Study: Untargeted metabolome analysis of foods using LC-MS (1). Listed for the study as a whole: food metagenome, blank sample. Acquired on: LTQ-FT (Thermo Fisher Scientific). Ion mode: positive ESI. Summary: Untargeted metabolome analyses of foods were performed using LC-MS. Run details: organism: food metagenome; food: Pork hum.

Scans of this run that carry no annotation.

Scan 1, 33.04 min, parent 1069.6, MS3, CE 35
质荷比 相对强度
439.5 390
440.4 431
457.4 537
538.5 99
697.1 106
989.6 105
994.6 372
1016.4 157
1025.4 273
1051.6 999

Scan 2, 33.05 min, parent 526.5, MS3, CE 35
质荷比 相对强度
282.1 362
300.1 260
310.0 682
311.1 96
328.1 573
329.4 186
457.2 119
469.9 601
508.3 117
517.5 999

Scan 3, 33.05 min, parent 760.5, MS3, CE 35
质荷比 相对强度
439.4 294
440.4 122
457.4 999
572.6 81
685.4 119
712.4 78
716.5 89
724.2 96
742.5 248
743.4 394

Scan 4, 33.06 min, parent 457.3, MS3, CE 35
质荷比 相对强度
232.2 144
364.3 103
422.4 43
439.3 999
440.2 432

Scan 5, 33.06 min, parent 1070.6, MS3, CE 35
质荷比 相对强度
397.0 151
440.3 571
457.3 999
725.5 342
904.4 148
933.2 205
995.6 412
1026.7 204
1040.7 163
1052.7 950

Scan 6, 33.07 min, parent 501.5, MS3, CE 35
质荷比 相对强度
386.7 70
395.4 243
404.3 374
427.8 215
428.6 86
441.8 234
451.1 92
470.3 223
492.3 999
493.1 169

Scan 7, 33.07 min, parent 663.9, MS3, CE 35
质荷比 相对强度
448.2 86
470.4 199
492.3 999
493.0 370
501.5 218
542.0 122
542.6 168
551.6 324
641.9 161
654.9 647

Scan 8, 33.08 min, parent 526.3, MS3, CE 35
质荷比 相对强度
215.0 159
282.1 173
300.0 282
310.1 757
311.2 168
328.1 999
419.3 396
469.9 398
508.6 176
517.3 727

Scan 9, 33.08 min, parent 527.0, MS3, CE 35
质荷比 相对强度
215.2 208
282.2 375
300.1 300
310.1 596
328.1 416
329.1 209
457.4 275
470.1 287
508.9 209
517.7 999

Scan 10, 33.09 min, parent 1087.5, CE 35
质荷比 相对强度
439.3 234
440.4 162
457.4 999
743.5 60
1012.6 236
1025.6 69
1030.7 78
1043.6 535
1057.7 65
1069.6 760

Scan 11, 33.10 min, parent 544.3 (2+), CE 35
质荷比 相对强度
328.0 131
329.2 425
498.2 180
526.5 999
535.4 262
572.4 139
631.1 170
673.5 179
759.2 254
760.4 451

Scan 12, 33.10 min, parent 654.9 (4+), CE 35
质荷比 相对强度
550.1 277
583.0 828
620.7 999
646.9 156
701.8 207
758.5 197
777.6 150
815.2 201
871.6 143
873.9 132

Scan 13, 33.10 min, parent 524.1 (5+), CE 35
质荷比 相对强度
426.0 112
437.4 278
465.8 157
494.4 104
515.4 110
550.0 643
583.1 999
620.7 269
758.5 143
1990.8 128

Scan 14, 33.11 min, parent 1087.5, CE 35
质荷比 相对强度
439.3 175
440.4 189
457.3 999
458.4 200
1012.6 123
1013.7 64
1043.6 340
1044.6 173
1069.6 556
1070.5 303

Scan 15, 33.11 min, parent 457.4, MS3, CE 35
质荷比 相对强度
232.2 71
364.4 88
422.4 51
439.3 999
440.3 345

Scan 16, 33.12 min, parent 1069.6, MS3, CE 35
质荷比 相对强度
379.3 146
383.6 191
439.2 310
457.4 776
725.3 178
994.6 459
1007.6 173
1027.8 243
1039.9 268
1051.8 999

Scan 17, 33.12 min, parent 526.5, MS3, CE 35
质荷比 相对强度
282.2 110
300.0 249
310.1 435
328.1 284
329.3 87
419.3 160
469.8 70
488.9 70
495.4 104
517.6 999

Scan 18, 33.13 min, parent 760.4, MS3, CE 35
质荷比 相对强度
439.2 554
440.3 286
457.3 999
458.3 146
572.5 214
712.6 103
716.5 137
725.2 117
742.5 248
743.5 185

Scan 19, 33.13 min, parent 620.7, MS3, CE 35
质荷比 相对强度
550.5 235
555.0 236
563.8 456
581.9 287
582.9 791
587.7 999
605.8 434
609.0 725
609.7 228
611.2 317

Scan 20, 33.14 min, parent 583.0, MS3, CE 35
质荷比 相对强度
365.5 398
526.3 520
540.2 525
544.0 248
544.9 259
550.0 999
567.6 849
571.0 691
571.6 480
573.6 535

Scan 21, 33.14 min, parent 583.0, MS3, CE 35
质荷比 相对强度
431.9 192
519.5 711
539.8 453
545.4 343
549.7 999
555.1 270
562.3 201
567.9 320
571.2 727
573.7 570

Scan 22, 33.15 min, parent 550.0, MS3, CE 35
质荷比 相对强度
365.5 113
437.7 128
475.2 168
487.6 105
492.4 110
493.1 223
501.5 106
534.8 212
538.2 999
540.9 342

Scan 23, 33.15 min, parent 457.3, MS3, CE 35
质荷比 相对强度
232.1 153
364.3 130
365.3 53
422.4 59
439.3 999
440.4 593

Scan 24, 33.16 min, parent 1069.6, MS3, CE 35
质荷比 相对强度
440.4 330
457.5 999
538.2 342
685.4 143
939.6 163
964.7 134
994.4 293
1025.6 377
1033.7 125
1051.7 700

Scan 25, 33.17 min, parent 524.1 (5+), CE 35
质荷比 相对强度
412.7 102
436.4 93
437.4 258
465.7 200
515.4 85
550.0 637
583.0 999
620.8 312
758.5 192
1953.3 115

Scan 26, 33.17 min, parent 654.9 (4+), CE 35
质荷比 相对强度
583.0 866
620.7 999
646.8 173
701.8 151
758.5 228
777.5 204
815.3 225
824.3 158
1944.8 303
1998.4 291

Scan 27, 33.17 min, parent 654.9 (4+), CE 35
质荷比 相对强度
506.9 133
549.8 138
583.1 850
620.8 999
646.8 154
701.8 161
758.5 210
777.8 132
815.2 155
1994.5 140

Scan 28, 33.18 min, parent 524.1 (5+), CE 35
质荷比 相对强度
437.4 259
465.7 171
549.9 575
550.7 134
583.2 999
620.9 304
758.5 167
1930.6 227
1961.6 128
1999.7 322

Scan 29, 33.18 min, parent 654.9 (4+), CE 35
质荷比 相对强度
549.9 203
582.9 841
620.7 999
647.2 215
701.7 282
758.5 218
777.4 226
815.2 173
873.8 175
1997.0 705

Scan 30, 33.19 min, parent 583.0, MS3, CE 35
质荷比 相对强度
519.4 277
520.5 154
526.1 226
539.9 273
544.6 191
549.8 511
550.5 262
571.1 539
573.5 999
574.1 261

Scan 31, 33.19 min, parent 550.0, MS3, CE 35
质荷比 相对强度
388.2 642
470.1 480
507.3 487
511.9 473
519.6 365
532.6 618
534.5 611
538.0 879
538.6 997
540.6 999

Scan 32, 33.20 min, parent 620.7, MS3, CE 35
质荷比 相对强度
519.4 142
550.1 382
564.1 378
577.7 440
582.9 585
587.8 999
605.4 163
606.1 282
609.1 618
611.4 482

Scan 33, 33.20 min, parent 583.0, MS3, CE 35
质荷比 相对强度
365.7 408
454.4 169
506.8 525
529.8 252
540.2 210
545.6 304
550.0 454
567.7 364
571.2 999
573.6 876

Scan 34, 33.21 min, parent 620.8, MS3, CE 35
质荷比 相对强度
564.0 312
577.5 287
582.4 240
583.0 999
586.6 322
587.5 611
588.3 310
608.8 793
609.5 293
611.5 382

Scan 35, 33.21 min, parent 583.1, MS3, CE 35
质荷比 相对强度
226.1 160
519.5 338
526.5 224
543.8 187
545.1 335
550.0 889
558.2 203
571.4 905
572.3 355
573.6 999

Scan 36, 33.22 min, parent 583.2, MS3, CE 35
质荷比 相对强度
355.2 175
455.6 157
501.7 156
519.4 354
520.4 135
544.3 205
545.3 143
554.3 141
571.3 573
573.8 999

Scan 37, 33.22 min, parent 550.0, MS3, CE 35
质荷比 相对强度
444.7 197
493.3 673
493.9 200
507.2 208
526.3 221
535.1 336
538.1 999
538.7 266
540.7 616
544.0 187

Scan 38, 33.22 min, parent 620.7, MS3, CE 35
质荷比 相对强度
550.2 599
554.5 268
564.0 240
582.8 530
587.4 656
588.0 367
600.7 287
605.4 240
608.9 980
611.4 999

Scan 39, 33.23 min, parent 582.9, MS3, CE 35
质荷比 相对强度
454.2 120
519.6 183
539.8 295
544.3 134
544.9 112
545.6 195
549.8 369
565.3 303
571.3 999
573.5 855

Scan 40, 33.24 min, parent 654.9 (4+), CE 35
质荷比 相对强度
549.9 247
583.0 999
620.7 958
646.9 195
701.8 296
758.5 223
815.2 255
1974.1 358
1978.2 179
1995.1 192

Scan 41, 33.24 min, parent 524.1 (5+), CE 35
质荷比 相对强度
426.1 107
437.4 330
465.7 203
550.0 610
583.0 999
620.7 248
758.5 155
1964.8 309
1978.6 122
1987.4 114

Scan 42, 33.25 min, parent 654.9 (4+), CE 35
质荷比 相对强度
507.0 129
550.0 181
583.0 659
620.8 999
647.2 191
758.5 186
815.2 164
873.8 162
1923.9 165
1937.5 273

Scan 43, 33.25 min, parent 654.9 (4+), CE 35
质荷比 相对强度
549.9 230
583.0 840
620.7 999
647.1 227
701.8 227
758.5 306
815.2 234
871.6 174
1942.0 177
1980.4 210

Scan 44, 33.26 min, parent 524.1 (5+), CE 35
质荷比 相对强度
412.7 85
426.1 140
436.5 81
437.5 241
465.7 256
494.3 77
550.1 623
583.1 999
620.8 288
758.5 118

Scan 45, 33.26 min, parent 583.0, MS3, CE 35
质荷比 相对强度
492.9 202
506.8 226
526.4 446
540.3 213
544.5 365
545.9 250
550.2 644
571.3 999
571.9 222
573.8 581

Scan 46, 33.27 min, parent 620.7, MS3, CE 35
质荷比 相对强度
454.2 160
520.7 144
544.6 110
563.9 165
578.0 155
582.4 196
583.3 185
587.9 999
609.0 897
611.2 485

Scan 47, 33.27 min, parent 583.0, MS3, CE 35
质荷比 相对强度
365.4 324
458.5 343
520.2 495
539.8 818
544.2 455
549.6 934
568.2 999
571.3 820
573.5 909
574.2 372

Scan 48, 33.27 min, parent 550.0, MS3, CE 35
质荷比 相对强度
497.8 454
500.4 999
501.3 392
507.4 560
513.4 514
519.4 383
526.5 441
538.4 350
540.6 351
544.2 406

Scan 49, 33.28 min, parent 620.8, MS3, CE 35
质荷比 相对强度
497.9 222
519.5 270
526.7 244
564.5 497
583.0 772
583.6 355
587.7 820
605.5 236
609.2 408
611.3 999

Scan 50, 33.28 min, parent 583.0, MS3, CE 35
质荷比 相对强度
454.2 316
498.0 261
519.2 272
526.4 599
544.7 987
549.9 999
567.8 491
568.8 468
571.1 734
573.8 560

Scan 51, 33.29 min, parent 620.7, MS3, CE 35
质荷比 相对强度
544.6 174
564.0 534
578.2 168
582.1 444
582.9 353
585.5 199
587.7 999
605.4 187
609.0 928
611.3 474

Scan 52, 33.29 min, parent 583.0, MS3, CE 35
质荷比 相对强度
491.6 315
519.4 379
526.2 338
540.3 269
544.1 252
549.9 636
568.0 562
568.8 277
571.4 781
573.7 999

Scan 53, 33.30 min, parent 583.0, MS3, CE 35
质荷比 相对强度
299.1 162
474.5 183
519.4 180
526.3 322
540.0 199
550.3 468
551.0 155
568.2 297
571.1 999
573.6 555

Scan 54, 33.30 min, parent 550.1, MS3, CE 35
质荷比 相对强度
382.5 110
469.2 125
488.1 159
493.0 255
507.2 103
512.1 106
534.8 354
538.3 999
540.6 217
541.4 129

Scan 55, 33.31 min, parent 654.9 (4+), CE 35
质荷比 相对强度
550.1 217
583.1 837
620.8 999
646.9 301
758.5 227
777.5 155
815.2 218
873.8 151
1988.8 162
1996.0 155

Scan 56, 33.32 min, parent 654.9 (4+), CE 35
质荷比 相对强度
549.9 148
582.9 724
620.7 999
647.0 191
701.6 179
758.5 226
777.4 201
815.3 245
873.8 143
1853.2 183

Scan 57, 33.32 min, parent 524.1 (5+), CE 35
质荷比 相对强度
437.3 197
465.8 131
494.2 91
549.9 691
576.8 85
583.0 999
620.6 204
758.5 140
777.5 88
1985.9 311

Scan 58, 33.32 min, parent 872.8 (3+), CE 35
质荷比 相对强度
638.3 233
647.2 999
861.4 267
1050.0 243
1118.4 249
1324.7 740
1325.8 496
1939.6 961
1985.8 358
1994.4 382

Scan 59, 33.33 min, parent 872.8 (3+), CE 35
质荷比 相对强度
638.3 315
647.3 999
857.7 262
861.7 470
1050.1 241
1324.7 724
1325.8 464
1959.0 279
1973.3 292
1997.5 966

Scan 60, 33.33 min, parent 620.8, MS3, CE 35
质荷比 相对强度
515.3 236
544.5 305
564.7 215
577.4 235
581.9 431
583.1 322
587.7 999
605.2 243
608.8 669
611.6 799

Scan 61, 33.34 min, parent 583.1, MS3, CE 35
质荷比 相对强度
501.7 176
514.3 128
519.4 139
526.1 205
540.1 208
545.1 118
549.8 420
568.2 200
571.3 999
573.6 641

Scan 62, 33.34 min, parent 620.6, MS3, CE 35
质荷比 相对强度
544.6 483
564.3 356
582.7 581
583.4 332
587.5 999
605.0 248
605.8 507
608.6 529
609.3 492
611.4 745

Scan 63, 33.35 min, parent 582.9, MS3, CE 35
质荷比 相对强度
464.3 161
489.1 123
506.9 217
519.4 193
530.2 216
539.8 273
549.8 502
567.9 707
571.2 999
573.8 269

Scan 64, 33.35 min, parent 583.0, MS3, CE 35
质荷比 相对强度
431.9 395
498.2 230
519.4 479
520.6 269
526.2 468
549.9 999
563.6 273
571.0 693
572.0 672
573.5 738

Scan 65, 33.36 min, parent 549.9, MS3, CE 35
质荷比 相对强度
473.7 175
487.8 390
493.1 587
507.0 779
512.0 350
530.1 192
534.9 283
538.2 903
540.5 999
542.5 175

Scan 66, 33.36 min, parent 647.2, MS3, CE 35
质荷比 相对强度
529.5 207
544.3 168
564.3 283
569.2 350
583.5 174
587.6 280
617.9 263
633.1 220
637.9 999
638.8 886

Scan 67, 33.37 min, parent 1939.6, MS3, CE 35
质荷比 相对强度
1920.5 99
1930.9 50
1936.9 999

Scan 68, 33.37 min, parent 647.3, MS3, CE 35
质荷比 相对强度
339.5 97
553.3 112
564.4 106
582.6 130
583.7 92
612.5 176
624.7 126
629.8 350
637.8 154
638.8 999

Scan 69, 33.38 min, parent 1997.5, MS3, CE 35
质荷比 相对强度
1951.2 216
1954.7 453
1964.1 342
1967.5 279
1971.3 612
1972.4 224
1975.6 230
1979.2 469
1985.1 999
1997.4 195

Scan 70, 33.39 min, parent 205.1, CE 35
质荷比 相对强度
188.0 999

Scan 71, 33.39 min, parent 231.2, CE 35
质荷比 相对强度
72.0 977
132.0 795
185.1 844
202.7 101
213.1 999

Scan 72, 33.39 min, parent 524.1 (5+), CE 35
质荷比 相对强度
412.8 118
426.0 166
437.4 298
465.6 137
549.9 819
582.9 999
620.7 309
758.5 166
854.5 98
1932.9 232

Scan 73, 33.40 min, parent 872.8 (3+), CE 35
质荷比 相对强度
647.1 721
857.6 189
861.6 191
1324.7 618
1325.9 234
1933.9 387
1938.3 219
1973.4 999
1992.6 246
1997.8 268

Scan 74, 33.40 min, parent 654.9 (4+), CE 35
质荷比 相对强度
549.8 179
583.1 779
620.8 999
647.2 209
758.5 209
777.5 131
815.3 139
871.6 131
1966.4 150
1994.9 719

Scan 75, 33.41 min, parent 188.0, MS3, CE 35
质荷比 相对强度
144.0 114
146.0 999

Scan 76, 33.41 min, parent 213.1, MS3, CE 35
质荷比 相对强度
167.3 70
185.2 999

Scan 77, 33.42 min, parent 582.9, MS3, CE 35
质荷比 相对强度
519.6 494
526.1 403
540.1 330
545.2 196
550.3 531
561.7 177
568.1 381
571.1 999
573.8 741
576.8 186

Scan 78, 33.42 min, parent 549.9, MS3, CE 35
质荷比 相对强度
437.7 159
445.3 186
493.4 300
498.2 235
506.5 191
511.5 509
528.5 119
534.8 213
538.2 999
540.8 525

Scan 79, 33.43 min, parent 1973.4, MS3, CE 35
质荷比 相对强度
1899.5 300
1910.0 545
1926.2 296
1931.1 230
1934.1 541
1935.0 382
1948.1 138
1956.5 999
1960.8 135
1964.3 166

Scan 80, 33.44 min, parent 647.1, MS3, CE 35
质荷比 相对强度
463.5 166
506.4 162
519.6 207
521.2 199
533.0 180
629.6 229
630.7 211
638.4 999
639.3 230
639.9 164

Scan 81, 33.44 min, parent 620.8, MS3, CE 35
质荷比 相对强度
510.1 149
521.3 242
564.1 471
577.9 313
583.1 655
587.8 655
591.3 278
609.0 999
609.7 164
611.3 618

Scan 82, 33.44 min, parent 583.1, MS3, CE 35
质荷比 相对强度
471.8 192
501.4 200
507.0 506
521.1 251
538.9 250
544.4 405
549.7 999
571.2 716
571.9 349
573.9 907

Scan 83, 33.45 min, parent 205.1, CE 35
质荷比 相对强度
188.1 999

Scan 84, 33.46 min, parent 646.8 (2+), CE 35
质荷比 相对强度
493.3 228
509.3 762
526.1 241
574.0 552
620.4 301
638.2 682
784.4 999
785.5 342
800.4 410
1009.4 276

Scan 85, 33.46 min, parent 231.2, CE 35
质荷比 相对强度
71.9 999
132.0 761
185.1 823
202.7 81
213.0 845

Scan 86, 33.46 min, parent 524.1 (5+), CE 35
质荷比 相对强度
433.0 102
437.4 302
465.6 200
549.9 590
550.8 112
582.9 999
620.5 307
758.5 104
1929.4 207
1957.2 199

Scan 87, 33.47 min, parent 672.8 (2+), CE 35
质荷比 相对强度
344.1 94
492.3 190
501.3 659
502.0 142
613.5 113
655.1 262
663.9 301
1001.6 999
1002.6 346
1088.6 102

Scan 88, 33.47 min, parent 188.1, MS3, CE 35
质荷比 相对强度
144.0 84
146.0 999

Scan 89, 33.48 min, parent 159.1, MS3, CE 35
质荷比 相对强度
130.1 697
131.9 999
133.1 309

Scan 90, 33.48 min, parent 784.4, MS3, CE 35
质荷比 相对强度
414.4 164
449.8 71
469.6 124
475.4 88
493.4 579
542.4 225
653.2 75
656.4 999
756.5 68
766.6 88

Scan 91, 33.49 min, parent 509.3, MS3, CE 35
质荷比 相对强度
162.4 59
266.2 111
284.2 294
363.2 182
412.2 44
422.2 578
473.3 59
474.5 87
491.3 999

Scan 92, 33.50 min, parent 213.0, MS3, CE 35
质荷比 相对强度
166.9 69
185.1 999

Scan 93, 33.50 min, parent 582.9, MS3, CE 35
质荷比 相对强度
365.4 467
486.9 286
498.0 331
519.8 893
526.1 999
545.3 720
549.9 975
550.7 287
571.3 853
573.5 278

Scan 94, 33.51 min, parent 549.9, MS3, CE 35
质荷比 相对强度
169.3 100
406.1 107
437.4 243
451.0 132
468.9 134
493.1 137
507.2 253
532.2 168
538.2 999
540.6 509

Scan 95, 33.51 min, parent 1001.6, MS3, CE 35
质荷比 相对强度
670.4 164
688.4 230
745.4 458
771.6 94
789.6 272
807.5 808
882.6 792
939.7 108
965.9 106
983.6 999

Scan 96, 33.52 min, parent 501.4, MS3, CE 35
质荷比 相对强度
395.3 94
402.1 42
404.2 133
427.8 63
441.9 393
451.0 44
453.0 139
492.5 999

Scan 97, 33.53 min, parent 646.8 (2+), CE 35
质荷比 相对强度
469.4 330
493.4 337
509.3 661
574.0 591
583.1 219
638.2 633
784.4 999
785.5 359
800.5 264
1009.5 351

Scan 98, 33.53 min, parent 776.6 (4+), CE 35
质荷比 相对强度
708.7 297
739.0 214
743.3 517
745.7 374
750.3 343
844.2 469
962.2 999
963.2 467
1918.2 256
1997.5 678

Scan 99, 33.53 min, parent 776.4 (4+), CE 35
质荷比 相对强度
708.6 376
743.3 262
745.8 497
750.2 459
844.1 552
924.0 208
956.1 187
962.3 961
963.4 371
1993.7 999

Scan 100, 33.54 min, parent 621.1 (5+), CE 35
质荷比 相对强度
610.8 141
717.5 359
722.0 617
743.3 133
745.8 465
750.2 999
1924.3 216
1980.0 203
1985.8 147
1997.9 187
